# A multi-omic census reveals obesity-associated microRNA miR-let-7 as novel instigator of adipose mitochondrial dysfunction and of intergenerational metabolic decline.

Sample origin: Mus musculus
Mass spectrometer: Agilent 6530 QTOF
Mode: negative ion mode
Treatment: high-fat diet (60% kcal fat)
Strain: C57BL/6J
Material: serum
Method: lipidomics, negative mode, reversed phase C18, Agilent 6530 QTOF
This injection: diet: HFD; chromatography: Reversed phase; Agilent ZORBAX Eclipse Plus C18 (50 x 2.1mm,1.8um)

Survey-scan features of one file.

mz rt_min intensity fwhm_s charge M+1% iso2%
382.133 13.61 1.4e3 16 - - -
401.128 13.61 1.3e3 6 - - -
327.112 13.61 1.2e3 9 - - -
447.010 13.62 2.9e3 6 - - -
139.009 13.62 1.6e3 57 - - -
848.986 13.62 1.6e3 160 - - -
446.202 13.62 1.3e3 25 - - -
373.199 13.62 1.3e3 4 - - -
212.099 13.62 1.2e3 15 - - -
633.302 13.62 1.2e3 4 - - -
209.008 13.63 1.7e3 5 - - -
1079.008 13.63 1.3e3 30 - - -
261.137 13.64 1.3e3 37 - - -
374.994 13.64 1.1e3 3 - - -
520.969 13.64 2.1e3 23 - - -
687.004 13.64 1.9e3 167 - - -
857.007 13.64 1.4e3 24 - - -
356.966 13.65 1.5e3 25 - - -
101.002 13.66 2.4e3 3 - - -
983.010 13.66 2.3e3 5 - - -
311.169 13.66 1.8e3 20 - - -
309.173 13.66 1.4e3 19 - - -
656.887 13.66 1.2e3 31 - - -
102.935 13.67 1.4e3 24 - - -
155.029 13.68 1.6e3 13 - - -
711.024 13.68 1.4e3 23 - - -
423.122 13.68 1.4e3 11 - - -
179.059 13.68 1.2e3 3 - - -
384.936 13.68 1.1e3 31 - - -
353.213 13.69 1.2e3 3 - - -
270.094 13.69 1.5e3 6 - - -
857.016 13.69 1.2e3 4 - - -
859.020 13.69 1.1e3 11 - - -
1031.012 13.69 1.1e3 29 - - -
529.029 13.70 2.0e3 7 - - -
101.020 13.70 1.8e3 3 - - -
528.985 13.71 2.6e3 11 - - -
449.019 13.71 1.4e3 5 - - -
301.011 13.72 1.3e3 6 - - -
174.005 13.72 1.1e3 6 - - -
113.074 13.73 3.2e3 6 - - -
520.957 13.73 1.8e3 7 - - -
363.138 13.73 1.1e3 18 - - -
225.998 13.74 2.0e3 58 - - -
584.946 13.74 1.3e3 8 - - -
889.002 13.74 1.1e3 25 - - -
146.970 13.75 1.4e3 3 - - -
702.036 13.75 1.3e3 5 - - -
239.002 13.75 1.2e3 9 - - -
212.102 13.75 1.2e3 11 - - -
423.126 13.75 1.2e3 7 - - -
221.006 13.75 1.2e3 11 - - -
353.208 13.75 1.1e3 16 - - -
283.034 13.76 2.9e3 35 - - -
695.018 13.76 1.4e3 5 - - -
203.102 13.76 1.2e3 7 - - -
359.187 13.76 1.2e3 17 - - -
827.020 13.76 1.1e3 22 - - -
101.017 13.77 1.8e3 4 - - -
253.033 13.78 2.2e3 14 - - -
169.061 13.78 1.4e3 17 - - -
538.028 13.78 1.4e3 51 - - -
307.032 13.78 2.4e3 3 - - -
1101.007 13.78 1.3e3 36 - - -
303.007 13.78 1.1e3 4 - - -
327.113 13.78 1.1e3 9 - - -
370.015 13.79 1.2e3 10 - - -
581.045 13.80 2.1e3 4 - - -
209.006 13.80 1.8e3 40 - - -
529.001 13.81 2.8e3 8 - - -
101.001 13.81 2.5e3 6 - - -
422.996 13.81 1.4e3 19 - - -
445.990 13.81 1.3e3 16 - - -
620.025 13.81 1.2e3 24 - - -
195.085 13.81 1.1e3 3 - - -
170.010 13.81 1.1e3 8 - - -
774.003 13.82 1.2e3 71 - - -
217.121 13.83 1.6e3 6 - - -
325.185 13.83 1.4e3 19 - - -
800.018 13.83 1.3e3 5 - - -
102.936 13.83 1.2e3 17 - - -
311.167 13.83 1.7e3 23 - - -
363.986 13.83 1.2e3 13 - - -
520.970 13.84 1.8e3 6 - - -
1012.986 13.85 1.1e3 17 - - -
769.005 13.86 1.8e3 104 - - -
568.995 13.86 1.2e3 16 - - -
446.982 13.87 3.3e3 22 - - -
155.030 13.87 1.7e3 14 - - -
859.015 13.87 1.2e3 8 - - -
449.020 13.88 1.5e3 19 - - -
367.027 13.88 1.1e3 23 - - -
1061.001 13.88 1.1e3 49 - - -
240.980 13.88 2.8e3 65 - - -
702.027 13.88 1.4e3 12 - - -
422.990 13.88 1.2e3 15 - - -
322.990 13.88 1.1e3 18 - - -
334.016 13.89 1.1e3 7 - - -
423.115 13.90 1.3e3 4 - - -
531.020 13.90 1.2e3 14 - - -
693.004 13.91 2.4e3 31 - - -
101.017 13.91 1.9e3 5 - - -
1079.016 13.91 1.1e3 21 - - -
100.999 13.92 2.3e3 5 - - -
142.115 13.92 1.3e3 4 - - -
520.961 13.93 1.8e3 7 - - -
1029.010 13.93 1.2e3 5 - - -
1012.993 13.93 1.1e3 24 - - -
270.091 13.93 1.5e3 27 - - -
410.315 13.93 1.3e3 104 - - -
212.098 13.93 1.3e3 15 - - -
363.986 13.93 1.2e3 5 - - -
529.008 13.94 2.4e3 4 - - -
445.990 13.94 1.3e3 23 - - -
401.132 13.94 1.1e3 17 - - -
1119.027 13.95 1.6e3 79 1 44 -
309.175 13.95 1.3e3 10 - - -
963.031 13.95 1.1e3 23 - - -
203.103 13.95 1.1e3 12 - - -
374.028 13.95 1.1e3 5 - - -
241.098 13.96 1.5e3 10 - - -
169.064 13.96 1.5e3 20 - - -
197.962 13.96 1.1e3 4 - - -
382.135 13.97 1.3e3 21 - - -
815.003 13.97 1.2e3 5 - - -
404.992 13.98 1.1e3 24 - - -
1024.025 13.98 1.1e3 12 - - -
551.219 13.98 2.9e3 11 - - -
656.885 13.98 1.3e3 19 - - -
370.011 13.98 1.1e3 8 - - -
928.832 13.98 1.1e3 3 - - -
857.010 13.99 1.4e3 37 - - -
253.033 14.00 2.2e3 15 - - -
301.009 14.00 1.6e3 14 - - -
523.331 14.01 1.2e3 39 - - -
963.038 14.01 1.1e3 11 - - -
200.973 14.02 1.2e3 15 - - -
693.008 14.03 2.5e3 20 - - -
520.969 14.03 1.8e3 13 - - -
117.053 14.03 1.1e3 8 - - -
220.999 14.03 1.1e3 3 - - -
225.026 14.04 2.2e3 39 - - -
520.911 14.04 1.4e3 7 - - -
202.035 14.04 1.2e3 7 - - -
101.001 14.05 2.6e3 15 - - -
341.110 14.05 1.7e3 54 - - -
327.113 14.05 1.4e3 10 - - -
422.132 14.05 1.4e3 18 - - -
358.997 14.07 2.6e3 137 - - -
239.000 14.07 1.3e3 10 - - -
486.990 14.07 1.4e3 72 - - -
859.011 14.07 1.1e3 3 - - -
169.061 14.08 1.3e3 10 - - -
142.118 14.08 1.2e3 4 - - -
889.007 14.08 1.1e3 5 - - -
695.013 14.10 1.8e3 40 - - -
538.022 14.10 1.3e3 4 - - -
170.012 14.10 1.3e3 5 - - -
933.007 14.10 1.1e3 13 - - -
261.138 14.11 1.1e3 12 - - -
271.087 14.12 2.2e3 103 - - -
449.027 14.12 1.7e3 4 - - -
373.201 14.12 1.4e3 24 - - -
225.024 14.12 2.2e3 6 - - -
702.033 14.12 1.2e3 7 - - -
423.116 14.13 1.3e3 12 - - -
581.395 14.13 1.3e3 23 - - -
359.000 14.14 2.1e3 4 - - -
179.062 14.14 1.6e3 43 - - -
415.306 14.14 1.3e3 13 - - -
435.162 14.15 1.2e3 7 - - -
568.013 14.15 1.1e3 34 - - -
1045.021 14.15 1.1e3 4 - - -
181.069 14.16 1.3e3 6 - - -
195.083 14.16 1.1e3 4 - - -
170.009 14.17 1.2e3 8 - - -
303.004 14.17 1.1e3 12 - - -
456.999 14.17 1.3e3 16 - - -
203.103 14.17 1.3e3 14 - - -
456.033 14.17 1.2e3 3 - - -
309.173 14.17 1.2e3 4 - - -
202.035 14.19 1.2e3 4 - - -
447.033 14.20 3.1e3 6 - - -
327.113 14.20 1.2e3 20 - - -
174.003 14.20 1.2e3 25 - - -
179.065 14.20 1.1e3 4 - - -
775.008 14.22 1.7e3 45 - - -
382.135 14.22 1.4e3 11 - - -
423.120 14.22 1.3e3 11 - - -
363.248 14.22 1.1e3 9 - - -
311.170 14.23 1.5e3 6 - - -
269.248 14.23 1.2e3 5 - - -
793.014 14.24 1.2e3 4 - - -
520.963 14.25 2.0e3 12 - - -
102.936 14.25 1.2e3 13 - - -
363.987 14.25 1.1e3 24 - - -
529.006 14.26 3.0e3 8 1 27 -
446.982 14.26 2.8e3 10 - - -
309.172 14.26 1.2e3 12 - - -
301.009 14.27 1.7e3 16 - - -
